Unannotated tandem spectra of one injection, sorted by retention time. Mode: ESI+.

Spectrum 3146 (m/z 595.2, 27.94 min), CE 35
433.0:100 434.0:18

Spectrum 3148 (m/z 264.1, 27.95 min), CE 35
102.0:100

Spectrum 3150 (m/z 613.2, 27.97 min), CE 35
398.1:2 399.1:2 433.1:10 449.0:3 449.8:5 450.1:5 451.0:100 452.0:20 594.8:18

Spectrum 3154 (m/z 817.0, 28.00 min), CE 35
241.9:8 243.9:3 343.8:12 345.9:14 347.9:8 426.8:2 437.9:40 438.7:4 439.0:6 439.9:100 440.9:15 441.9:47 442.9:6 443.9:5 455.5:2 455.7:3 457.2:6 457.6:4 458.4:2 459.7:2 531.7:4 532.0:3 533.9:14 534.7:3 535.3:2 535.5:2 535.9:7 616.9:2 617.1:2 618.9:5 619.1:5 620.0:2 620.9:4 634.8:2 722.8:2

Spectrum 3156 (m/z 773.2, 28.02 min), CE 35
303.0:72 448.9:100 449.9:3 609.0:2 610.8:21 754.0:22 755.0:7 756.0:2

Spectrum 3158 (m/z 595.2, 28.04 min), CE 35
433.1:100 434.0:16

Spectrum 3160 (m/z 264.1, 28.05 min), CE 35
101.9:100

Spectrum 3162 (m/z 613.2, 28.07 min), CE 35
399.1:3 433.1:13 450.1:5 451.0:100 452.0:18 594.9:20

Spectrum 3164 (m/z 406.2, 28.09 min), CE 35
209.0:7 259.0:100 260.0:13 277.0:8 313.0:3 388.0:12 388.8:2

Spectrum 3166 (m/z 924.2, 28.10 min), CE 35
476.1:56 477.1:9 721.1:3 778.1:100 779.1:34 780.1:5 867.1:7 868.2:4

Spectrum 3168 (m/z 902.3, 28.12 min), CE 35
273.8:18 291.9:29 303.0:12 361.2:3 435.5:2 435.7:2 436.0:3 448.6:3 449.0:14 453.9:100 464.9:5 526.9:3 527.1:4 546.0:3 563.8:3 593.2:3 599.7:3 599.9:4 610.6:5 610.9:9 611.3:3 614.0:4 690.0:3 738.6:3 741.8:2 754.0:6 755.7:9 756.1:6 769.5:2 797.8:2 801.1:3 811.2:2 820.0:3 822.1:2 857.6:2 882.5:3

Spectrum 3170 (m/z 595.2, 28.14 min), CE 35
433.1:100 434.0:18

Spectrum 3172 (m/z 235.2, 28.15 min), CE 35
85.9:100 86.9:5

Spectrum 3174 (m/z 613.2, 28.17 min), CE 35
398.2:3 399.1:6 433.0:16 434.1:2 450.0:4 450.2:5 451.0:100 452.0:21 533.1:3 594.9:32 595.8:2 596.0:2

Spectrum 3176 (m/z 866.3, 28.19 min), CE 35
393.0:3 410.9:5 429.1:8 437.1:2 540.1:2 557.0:13 558.1:5 575.1:86 576.1:23 592.1:2 599.1:3 611.2:4 611.7:2 612.0:2 617.1:4 623.0:3 623.2:3 623.4:3 629.2:5 630.1:4 667.1:5 686.1:42 687.2:12 704.1:100 705.0:29 705.2:27 719.1:3 737.1:44 738.1:15 791.1:7 830.0:3 830.3:3 847.7:2 848.1:13 848.3:14 849.1:10

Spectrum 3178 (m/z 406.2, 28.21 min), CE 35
209.0:8 259.0:100 260.0:11 276.9:10 285.0:3 312.9:3 331.0:2 388.1:15 389.0:3

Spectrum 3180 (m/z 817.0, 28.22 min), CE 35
241.9:10 244.0:3 316.9:2 343.8:8 344.8:2 345.9:16 346.8:4 347.7:8 347.9:7 428.8:2 437.8:45 438.8:6 438.9:7 439.9:100 440.8:14 441.9:38 442.9:4 443.9:6 457.2:2 457.6:5 458.4:3 459.5:3 531.9:3 533.9:13 534.6:3 535.8:4 537.7:2 616.9:3 618.9:5 619.3:2 620.9:3 653.8:2 720.7:2 725.1:2

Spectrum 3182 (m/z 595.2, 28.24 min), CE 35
433.0:100 434.0:15

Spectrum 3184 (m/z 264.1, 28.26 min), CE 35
101.9:100 102.9:4 145.0:3

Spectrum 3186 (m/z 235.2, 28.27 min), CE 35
85.9:100 87.0:6 213.9:4

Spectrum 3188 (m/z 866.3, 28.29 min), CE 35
379.0:2 410.9:3 411.1:3 429.0:5 430.0:2 557.0:12 558.0:4 558.3:3 575.1:73 576.1:20 611.2:4 617.0:3 617.2:3 623.1:3 629.1:5 629.4:4 666.8:2 667.1:3 686.2:43 687.1:15 701.2:2 704.1:100 705.1:27 719.1:3 737.1:38 738.1:11 790.9:3 791.3:6 792.0:3 792.2:4 812.2:3 848.2:13 849.0:6

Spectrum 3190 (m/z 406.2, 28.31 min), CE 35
131.1:2 179.0:3 209.1:48 210.1:2 259.0:100 260.0:12 277.0:11 308.1:2 313.0:2 388.1:13 389.0:2

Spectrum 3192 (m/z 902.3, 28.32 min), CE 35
273.9:37 291.9:24 302.9:17 435.8:3 448.8:18 449.0:18 453.8:100 465.2:2 467.9:3 487.2:3 488.3:2 563.9:2 576.2:5 595.9:2 610.4:2 610.6:7 610.8:12 611.0:11 625.8:3 678.1:3 706.3:4 722.1:3 738.0:3 740.1:4 755.1:4 756.0:7 768.5:4 812.6:3 837.2:2 856.9:2 863.8:3 877.8:3 881.8:3 882.4:4 883.1:3 884.3:2

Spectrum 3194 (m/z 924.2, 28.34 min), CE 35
476.1:40 477.0:7 477.2:7 721.0:2 721.3:2 778.1:100 779.1:31 780.1:6 867.1:4

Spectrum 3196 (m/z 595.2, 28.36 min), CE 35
433.0:100 434.0:14

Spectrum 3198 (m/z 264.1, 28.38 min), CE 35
102.0:100 102.9:3

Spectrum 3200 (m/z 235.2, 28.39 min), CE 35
85.9:100 87.0:7 213.9:12 214.5:3

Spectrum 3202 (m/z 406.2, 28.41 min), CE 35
209.1:32 259.0:100 260.0:14 277.0:13 285.0:2 313.1:3 388.1:19 389.1:4

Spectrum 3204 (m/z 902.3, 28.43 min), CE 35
273.9:33 291.9:28 303.0:13 433.1:4 448.8:17 449.0:19 453.1:5 453.9:100 487.1:8 488.2:5 590.1:4 610.8:14 611.3:3 637.5:3 720.2:4 721.0:3 721.4:3 723.0:3 739.1:4 739.6:3 740.9:4 755.4:3 755.8:4 785.6:3 794.8:3 831.9:3 853.4:3 858.9:3 859.2:3 865.6:3 880.8:3 882.8:4 883.7:3 884.3:3 887.3:2 890.3:4

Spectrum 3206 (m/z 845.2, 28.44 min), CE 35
303.0:95 449.0:100

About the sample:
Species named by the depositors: Lotus japonicus
MS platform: LTQ-FT (Thermo Fisher Scientific)
Run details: ecotype: MG-20; organism: Lotus japonicus; tissue: stem
Title: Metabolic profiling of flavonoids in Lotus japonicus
